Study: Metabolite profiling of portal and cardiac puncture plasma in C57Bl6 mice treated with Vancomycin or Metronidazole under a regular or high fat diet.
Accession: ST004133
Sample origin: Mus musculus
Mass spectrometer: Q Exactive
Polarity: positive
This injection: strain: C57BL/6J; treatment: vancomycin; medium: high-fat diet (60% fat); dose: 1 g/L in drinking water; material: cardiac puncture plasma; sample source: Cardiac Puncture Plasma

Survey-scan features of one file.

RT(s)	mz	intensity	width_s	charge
204	86.059	4.6e5	3	1
204	654.147	4.1e5	11	-
204	190.052	2.0e5	15	-
206	86.060	5.0e5	2	-
206	651.138	2.5e5	16	-
206	74.060	2.4e5	13	-
206	667.135	1.7e6	14	-
206	114.091	1.6e6	13	1
206	165.111	4.4e5	18	1
206	697.205	4.1e5	15	1
206	669.130	3.5e5	10	-
206	674.129	2.4e5	14	-
208	86.060	4.4e5	7	-
209	299.977	2.0e5	16	-
209	666.126	4.0e5	13	-
209	703.134	5.0e5	7	1
210	650.132	3.6e5	7	-
210	144.065	2.1e5	13	-
210	192.068	2.0e5	12	-
211	208.063	8.6e5	11	1
212	128.106	1.9e5	34	-
212	238.106	3.7e5	11	1
213	132.065	3.0e5	13	-
213	146.117	2.5e5	16	-
215	144.981	6.1e5	1	-
215	146.979	2.7e5	1	-
216	160.047	1.9e5	14	-
216	181.032	7.4e5	11	-
217	188.066	1.2e6	16	1
217	211.188	1.1e6	14	1
217	131.056	3.2e5	14	-
217	281.194	1.9e5	20	1
217	231.071	2.1e6	16	1
217	156.039	4.1e5	16	1
217	116.045	3.0e6	15	1
217	153.040	3.0e6	3	-
218	211.070	2.2e5	17	-
218	199.045	3.7e5	16	-
218	121.067	2.5e5	12	-
218	101.078	2.4e5	11	-
218	157.071	2.1e5	16	-
220	74.096	6.0e5	26	-
220	254.100	6.1e5	14	-
222	218.137	2.9e5	14	-
223	226.142	4.1e5	14	-
223	250.986	3.8e5	37	-
224	247.091	1.2e6	17	1
224	176.037	8.2e5	12	-
224	240.034	7.5e5	13	-
224	310.145	3.4e5	12	-
224	216.122	2.9e5	14	1
224	115.050	7.6e5	17	1
224	209.117	4.4e5	8	-
224	308.129	2.7e5	11	-
224	208.098	2.6e5	10	-
224	134.026	2.4e5	12	-
225	309.149	1.8e5	13	-
225	123.058	3.3e5	9	-
225	192.090	3.0e5	8	-
226	130.049	2.4e6	13	1
226	210.113	1.6e6	7	1
226	193.087	1.1e6	7	1
226	185.127	7.2e5	12	1
226	170.080	2.7e5	11	-
226	158.080	2.1e5	10	-
226	147.076	2.8e6	13	1
226	129.065	2.6e6	13	-
226	313.089	6.0e5	9	-
226	123.051	3.5e5	3	-
226	414.118	2.3e5	9	1
226	100.075	1.3e6	3	-
227	312.124	2.1e5	12	-
227	199.107	2.0e5	13	-
227	314.085	1.2e6	9	-
227	123.050	3.8e5	10	-
227	275.104	2.8e5	15	-
227	209.137	7.3e5	15	-
228	330.134	2.6e5	12	-
228	114.054	4.7e5	17	-
228	162.075	3.6e5	14	-
229	248.111	3.4e5	15	-
229	132.065	3.3e5	10	-
229	238.142	2.3e5	11	-
231	90.054	2.1e5	12	-
231	173.077	2.2e5	13	-
231	614.478	1.9e5	24	-
231	89.059	3.0e5	16	-
232	168.122	1.0e6	15	-
232	133.085	3.0e5	19	-
232	230.101	7.0e5	14	-
233	175.086	4.5e5	11	-
234	212.091	2.3e5	16	-
235	86.060	2.0e5	9	-
240	481.278	2.9e5	13	1
240	499.289	2.8e5	13	1
240	184.984	2.3e5	52	-
240	755.553	3.9e5	13	-
240	139.049	2.1e6	10	1
240	498.285	9.8e5	14	-
240	480.275	9.1e5	14	-
